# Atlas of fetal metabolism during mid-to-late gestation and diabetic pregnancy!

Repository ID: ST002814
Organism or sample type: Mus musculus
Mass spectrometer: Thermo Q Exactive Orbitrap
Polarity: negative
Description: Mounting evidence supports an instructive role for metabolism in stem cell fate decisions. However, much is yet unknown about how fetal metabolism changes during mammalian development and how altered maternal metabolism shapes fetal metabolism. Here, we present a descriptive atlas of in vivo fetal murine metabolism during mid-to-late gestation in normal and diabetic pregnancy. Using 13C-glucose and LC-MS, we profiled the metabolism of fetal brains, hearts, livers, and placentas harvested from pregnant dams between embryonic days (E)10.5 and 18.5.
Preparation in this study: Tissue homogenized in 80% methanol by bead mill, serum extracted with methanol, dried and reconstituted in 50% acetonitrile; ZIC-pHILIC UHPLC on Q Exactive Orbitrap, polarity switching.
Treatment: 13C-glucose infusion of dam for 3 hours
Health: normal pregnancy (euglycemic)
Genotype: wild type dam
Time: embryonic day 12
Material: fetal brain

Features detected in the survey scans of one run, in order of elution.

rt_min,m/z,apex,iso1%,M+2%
3.19,182.044,2.6e4,-,-
3.19,204.911,2.0e4,-,-
3.19,321.078,1.6e4,-,-
3.19,218.087,1.6e4,-,-
3.19,194.047,1.5e4,-,-
3.25,132.010,9.1e4,-,-
3.25,179.033,5.9e4,-,-
3.25,262.065,5.0e4,-,-
3.25,184.967,4.4e4,-,-
3.25,136.005,3.7e4,-,-
3.25,456.231,2.8e4,-,-
3.25,451.170,2.7e4,-,-
3.25,220.934,2.3e4,-,-
3.25,154.012,1.9e4,-,-
3.25,149.045,1.8e4,-,-
3.25,86.023,1.8e4,-,-
3.25,239.014,1.8e4,-,-
3.25,219.099,1.6e4,-,-
3.25,445.196,1.4e4,-,-
3.25,256.075,1.3e4,-,-
3.25,244.098,1.2e4,-,-
3.30,163.016,1.9e5,-,-
3.30,215.065,5.1e4,-,-
3.30,218.065,4.9e4,-,-
3.30,400.051,4.8e4,-,-
3.30,218.092,3.6e4,-,-
3.30,436.111,3.3e4,-,-
3.30,139.013,3.2e4,-,-
3.30,298.911,2.8e4,-,-
3.30,266.087,2.8e4,-,-
3.30,215.045,2.8e4,-,-
3.30,200.001,2.0e4,-,-
3.30,218.079,1.7e4,-,-
3.30,382.126,1.7e4,-,-
3.30,343.061,1.6e4,-,-
3.30,151.010,1.4e4,-,-
3.36,90.017,1.7e5,-,-
3.36,240.083,1.7e5,12,-
3.36,116.926,1.6e5,-,-
3.36,281.097,1.5e5,10,-
3.36,194.904,1.2e5,-,-
3.36,392.065,8.4e4,15,-
3.36,212.000,5.6e4,-,-
3.36,218.112,4.1e4,-,-
3.36,140.976,2.5e4,-,-
3.36,173.955,1.3e4,-,-
3.36,177.075,1.1e4,-,-
3.41,144.028,6.4e4,-,-
3.41,180.039,5.0e4,-,-
3.41,165.054,2.3e4,-,-
3.41,257.076,2.2e4,-,-
3.41,256.057,1.9e4,-,-
3.41,344.144,1.9e4,-,-
3.41,459.192,1.5e4,-,-
3.41,207.085,1.3e4,-,-
3.41,159.101,1.1e4,-,-
3.46,73.028,2.0e5,-,-
3.46,180.031,4.0e4,-,-
3.46,166.045,2.3e4,-,-
3.46,111.043,1.0e4,-,-
3.52,88.038,6.9e4,-,-
3.52,124.999,4.6e4,-,-
3.52,133.059,3.3e4,-,-
3.52,256.092,2.9e4,-,-
3.52,221.028,2.7e4,-,-
3.52,430.093,2.3e4,-,-
3.52,120.994,1.2e4,-,-
3.52,399.055,1.0e4,-,-
3.57,71.012,1.5e5,-,-
3.57,408.111,1.0e5,14,-
3.57,164.000,9.6e4,-,-
3.57,115.002,8.9e4,-,-
3.57,215.127,3.8e4,-,-
3.57,394.089,3.3e4,-,-
3.57,166.075,2.9e4,-,-
3.57,328.104,2.5e4,-,-
3.57,250.976,2.2e4,-,-
3.57,110.974,2.1e4,-,-
3.57,407.012,2.0e4,-,-
3.57,166.007,1.8e4,-,-
3.57,236.054,1.8e4,-,-
3.57,353.027,1.4e4,-,-
3.57,243.079,1.2e4,-,-
3.57,264.158,1.1e4,-,-
3.62,385.126,1.9e5,16,13
3.62,210.984,9.1e4,-,-
3.62,182.990,8.2e4,-,-
3.62,400.088,7.6e4,-,-
3.62,181.025,4.4e4,-,-
3.62,370.952,3.8e4,-,-
3.62,165.995,2.6e4,-,-
3.62,400.994,2.1e4,-,-
3.62,178.992,2.0e4,-,-
3.62,371.035,1.9e4,-,-
3.62,138.999,1.8e4,-,-
3.62,148.005,1.6e4,-,-
3.62,157.010,1.2e4,-,-
3.67,190.070,1.9e5,15,-
3.67,187.998,7.0e4,-,-
3.67,190.016,6.1e4,-,-
3.67,72.991,4.9e4,-,-
3.67,103.049,3.1e4,-,-
3.67,422.070,2.7e4,-,-
3.67,170.018,2.5e4,-,-
3.67,301.070,2.3e4,-,-
3.67,227.990,1.7e4,-,-
3.67,355.058,1.5e4,-,-
3.67,152.978,1.2e4,-,-
3.73,142.049,1.9e5,-,-
3.73,100.002,6.2e4,-,-
3.73,377.103,4.4e4,-,-
3.73,147.064,3.9e4,-,-
3.73,167.015,2.5e4,-,-
3.73,175.059,2.3e4,-,-
3.73,386.037,1.6e4,-,-
3.73,126.018,1.5e4,-,-
3.73,373.051,1.5e4,-,-
3.73,378.008,1.5e4,-,-
3.73,254.696,1.3e4,-,-
3.78,198.952,6.0e4,-,-
3.78,166.045,2.6e4,-,-
3.78,122.023,2.3e4,-,-
3.78,120.010,2.1e4,-,-
3.78,203.030,1.7e4,-,-
3.78,230.984,1.7e4,-,-
3.78,197.956,1.6e4,-,-
3.83,276.929,3.5e4,-,-
3.83,184.933,2.6e4,-,-
3.83,183.027,2.2e4,-,-
3.83,169.015,1.6e4,-,-
3.83,185.055,1.1e4,-,-
3.89,339.980,7.0e4,-,-
3.89,193.080,5.4e4,-,-
3.89,235.070,5.1e4,-,-
3.89,258.919,4.1e4,-,-
3.89,165.992,3.4e4,-,-
3.89,103.026,2.7e4,-,-
3.89,379.169,2.5e4,-,-
3.89,174.054,2.0e4,-,-
3.89,169.060,1.9e4,-,-
3.94,92.027,9.7e4,-,-
3.94,350.106,7.6e4,-,-
3.94,82.952,3.7e4,-,-
3.94,74.023,3.1e4,-,-
3.94,216.086,2.9e4,-,-
3.94,110.034,2.7e4,-,-
3.94,139.997,2.5e4,-,-
3.94,202.070,2.4e4,-,-
3.94,298.104,2.1e4,-,-
3.94,90.003,2.1e4,-,-
3.94,177.090,1.6e4,-,-
3.94,251.076,1.2e4,-,-
4.00,92.041,1.9e5,-,-
4.00,183.040,1.3e5,-,-
4.00,92.038,1.1e5,-,-
4.00,147.043,8.5e4,-,-
4.00,410.084,7.3e4,29,-
4.00,182.953,7.1e4,-,-
4.00,201.055,6.8e4,-,-
4.00,296.098,5.1e4,-,-
4.00,179.057,4.3e4,-,-
4.00,164.046,4.0e4,-,-
4.00,199.036,4.0e4,-,-
4.00,253.084,3.6e4,-,-
4.00,182.979,3.5e4,-,-
4.00,192.064,3.4e4,-,-
4.00,194.904,3.3e4,-,-
4.00,133.029,2.9e4,-,-
4.00,351.130,2.6e4,-,-
4.00,168.056,2.5e4,-,-
4.00,353.112,2.3e4,-,-
4.00,375.156,2.3e4,-,-
4.00,138.939,2.2e4,-,-
4.00,163.038,2.1e4,-,-
4.00,330.128,2.0e4,-,-
4.05,89.044,1.8e5,-,-
4.05,90.017,1.7e5,-,-
4.05,90.035,1.5e5,-,-
4.05,359.122,7.7e4,-,-
4.05,412.100,3.6e4,-,-
4.05,164.092,3.6e4,-,-
4.05,328.042,3.4e4,-,-
4.05,192.996,3.1e4,-,-
4.05,198.022,2.6e4,-,-
4.05,208.059,2.4e4,-,-
4.05,167.052,2.3e4,-,-
4.05,261.148,2.2e4,-,-
4.05,128.070,2.0e4,-,-
4.05,129.998,1.6e4,-,-
4.05,262.143,1.4e4,-,-
4.10,189.053,2.1e5,16,63
4.10,89.000,2.0e5,-,-
4.10,193.060,1.2e5,-,-
4.10,122.965,7.1e4,-,-
4.10,188.050,6.6e4,-,-
4.10,150.021,6.3e4,-,-
4.10,116.957,5.1e4,-,-
4.10,115.019,5.0e4,-,-
4.10,243.060,4.5e4,-,-
4.10,377.139,4.3e4,-,-
4.10,188.937,4.0e4,-,-
4.10,408.138,3.8e4,-,-
4.10,182.992,3.4e4,-,-
4.10,503.214,3.2e4,-,-
4.10,273.983,2.4e4,-,-
4.10,110.023,2.4e4,-,-
4.10,91.962,2.2e4,-,-
4.10,119.043,2.0e4,-,-
4.10,143.010,1.6e4,-,-
4.10,224.090,1.5e4,-,-
4.10,183.100,1.4e4,-,-
4.15,288.984,1.4e5,-,-
4.15,206.044,1.4e5,-,-
4.15,250.035,1.1e5,-,-
4.15,233.082,9.5e4,-,-
4.15,223.037,8.7e4,-,-
4.15,90.028,7.6e4,-,-
4.15,270.973,6.8e4,-,-
4.15,291.994,5.3e4,-,-
4.15,149.054,4.2e4,-,-
4.15,162.021,3.2e4,-,-
4.15,148.059,3.0e4,-,-
4.15,166.059,2.9e4,-,-
4.15,258.077,2.2e4,-,-
4.15,200.059,2.1e4,-,-
4.15,201.050,2.1e4,-,-
4.15,211.006,2.0e4,-,-
4.15,94.989,1.9e4,-,-
4.15,157.060,1.8e4,-,-
4.21,172.956,1.4e5,-,-
4.21,217.033,9.5e4,-,-
4.21,239.038,7.6e4,-,-
4.21,145.012,7.2e4,-,-
4.21,182.970,6.2e4,-,-
4.21,174.039,5.9e4,-,-
4.21,92.056,5.5e4,-,-
4.21,338.034,5.4e4,-,-
4.21,287.987,4.6e4,-,-
4.21,92.037,4.2e4,-,-
4.21,172.059,3.7e4,-,-
4.21,355.095,3.5e4,-,-
4.21,236.092,3.2e4,-,-
4.21,154.945,3.0e4,-,-
4.21,166.955,3.0e4,-,-
4.21,272.016,3.0e4,-,-
4.21,343.060,3.0e4,-,-
4.21,410.153,2.8e4,-,-
4.21,219.075,2.6e4,-,-
4.21,269.977,2.4e4,-,-
4.21,164.033,2.4e4,-,-
4.21,232.085,2.2e4,-,-
4.21,266.008,2.2e4,-,-
4.21,160.023,2.1e4,-,-
4.21,117.036,2.0e4,-,-
4.21,125.022,2.0e4,-,-
4.21,317.014,1.8e4,-,-
4.21,264.158,1.5e4,-,-
4.21,279.037,1.4e4,-,-
4.21,229.091,1.4e4,-,-
4.21,308.055,1.4e4,-,-
4.26,221.010,1.5e5,-,-
4.26,92.022,1.4e5,-,-
4.26,89.034,1.3e5,-,-
4.26,224.020,1.0e5,-,-
4.26,116.926,8.5e4,-,-
4.26,222.013,4.3e4,-,-
4.26,240.141,2.0e4,-,-
4.26,236.172,1.7e4,-,-
4.26,232.923,1.7e4,-,-
4.26,235.037,1.4e4,-,-
4.32,360.069,1.6e5,16,-
4.32,151.979,6.9e4,-,-
4.32,174.075,5.2e4,-,-
4.32,181.015,4.9e4,-,-
4.32,157.011,2.6e4,-,-
4.32,113.034,2.3e4,-,-
4.32,185.116,1.7e4,-,-
4.32,123.054,1.5e4,-,-
4.32,288.056,1.3e4,-,-
4.37,135.029,2.1e5,10,-
4.37,89.034,2.0e5,-,-
4.37,396.068,1.1e5,-,-
4.37,298.021,1.0e5,-,-
4.37,79.955,8.8e4,-,-
4.37,398.084,8.8e4,-,-
4.37,151.994,7.5e4,-,-
4.37,152.019,7.4e4,-,-
4.37,325.965,6.7e4,-,-
4.37,363.087,6.1e4,-,-
4.37,130.080,5.5e4,-,-
4.37,182.996,3.0e4,-,-
4.37,342.011,2.6e4,-,-
4.37,122.070,2.5e4,-,-
4.37,217.050,2.1e4,-,-
4.37,307.164,2.0e4,-,-
4.37,130.105,2.0e4,-,-
4.37,361.148,1.9e4,-,-
4.43,207.075,1.8e5,-,-
4.43,173.982,9.2e4,-,-
4.43,226.081,8.7e4,-,-
4.43,182.937,6.4e4,-,-
4.43,182.969,6.4e4,-,-
4.43,153.000,5.8e4,-,-
4.43,197.020,5.1e4,-,-
4.43,130.091,4.6e4,-,-
4.43,90.022,3.7e4,-,-
4.43,142.085,3.1e4,-,-
4.43,149.043,3.1e4,-,-
4.43,131.082,3.0e4,-,-
4.43,324.164,2.6e4,-,-
4.43,286.089,2.6e4,-,-
4.43,322.112,2.5e4,-,-
4.43,106.979,2.4e4,-,-
4.43,370.089,2.4e4,-,-
4.43,130.078,2.0e4,-,-
4.43,301.998,1.9e4,-,-
4.43,152.997,1.9e4,-,-
4.43,130.065,1.8e4,-,-
4.48,152.006,6.6e4,-,-
4.48,196.071,4.0e4,-,-
4.48,166.046,2.4e4,-,-
4.48,156.987,2.3e4,-,-
4.48,144.043,2.2e4,-,-
4.48,175.059,2.1e4,-,-
4.48,160.947,2.0e4,-,-
4.48,159.028,1.9e4,-,-
4.53,236.978,1.3e5,-,-
4.53,270.100,1.1e5,13,19
4.53,308.071,1.0e5,-,-
4.53,306.055,9.1e4,-,-
4.53,235.951,6.9e4,-,-
4.53,280.076,6.7e4,-,-
4.53,201.111,5.5e4,-,-
4.53,444.195,3.3e4,-,-
4.53,150.015,3.1e4,-,-
4.53,256.092,2.3e4,-,-
4.53,184.070,2.1e4,-,-
4.53,339.120,2.1e4,-,-
4.53,231.097,2.0e4,-,-
4.53,296.257,2.0e4,-,-
4.53,132.047,1.4e4,-,-
4.53,248.056,1.3e4,-,-
4.58,176.054,1.3e5,20,-
4.58,115.002,1.0e5,-,-
4.58,220.091,1.0e5,17,-
4.58,273.074,9.3e4,-,-
4.58,136.005,8.0e4,-,-
4.58,130.101,6.8e4,-,-
4.58,281.097,6.0e4,-,-
4.58,130.090,5.0e4,-,-
4.58,300.118,4.7e4,-,-
4.58,213.011,3.5e4,-,-
4.58,131.043,3.2e4,-,-
4.58,142.994,3.1e4,-,-
4.58,251.030,2.6e4,-,-
4.58,101.979,2.3e4,-,-
4.58,130.096,2.1e4,-,-
4.58,467.221,1.9e4,-,-
4.58,123.987,1.8e4,-,-
4.58,222.123,1.4e4,-,-
4.64,264.107,2.2e5,18,27
4.64,348.088,8.2e4,16,23
4.64,130.070,7.4e4,-,-
4.64,236.003,7.0e4,-,-
4.64,182.954,6.5e4,-,-
4.64,130.080,5.3e4,-,-
4.64,533.224,5.1e4,22,-
4.64,130.089,4.1e4,-,-
4.64,250.066,3.2e4,-,-
4.64,205.089,2.3e4,-,-
4.64,158.018,2.3e4,-,-
4.64,256.065,2.0e4,-,-
4.64,130.012,2.0e4,-,-
4.64,143.010,1.8e4,-,-
4.64,489.198,1.8e4,-,-
4.64,200.001,1.4e4,-,-
4.64,201.086,1.3e4,-,-
4.69,173.007,1.4e5,8,-
4.69,112.021,6.5e4,-,-
4.69,220.117,4.6e4,-,-
4.69,179.065,4.1e4,-,-
4.69,185.091,2.5e4,-,-
4.69,113.025,2.3e4,-,-
4.69,166.030,2.0e4,-,-
4.69,189.086,1.2e4,-,-
4.69,154.035,1.2e4,-,-
4.74,390.131,1.6e5,16,-
4.74,253.048,7.4e4,-,-
4.74,157.014,7.2e4,-,-
4.74,112.013,7.2e4,-,-
4.74,184.096,4.3e4,-,-
4.74,131.008,3.7e4,-,-
4.74,229.006,2.5e4,-,-
4.74,198.052,2.3e4,-,-
4.74,215.101,2.2e4,-,-
4.74,584.299,2.2e4,-,-
4.74,138.985,1.4e4,-,-
4.80,156.011,1.5e5,-,-
4.80,144.973,7.7e4,-,-
4.80,342.120,5.4e4,-,-
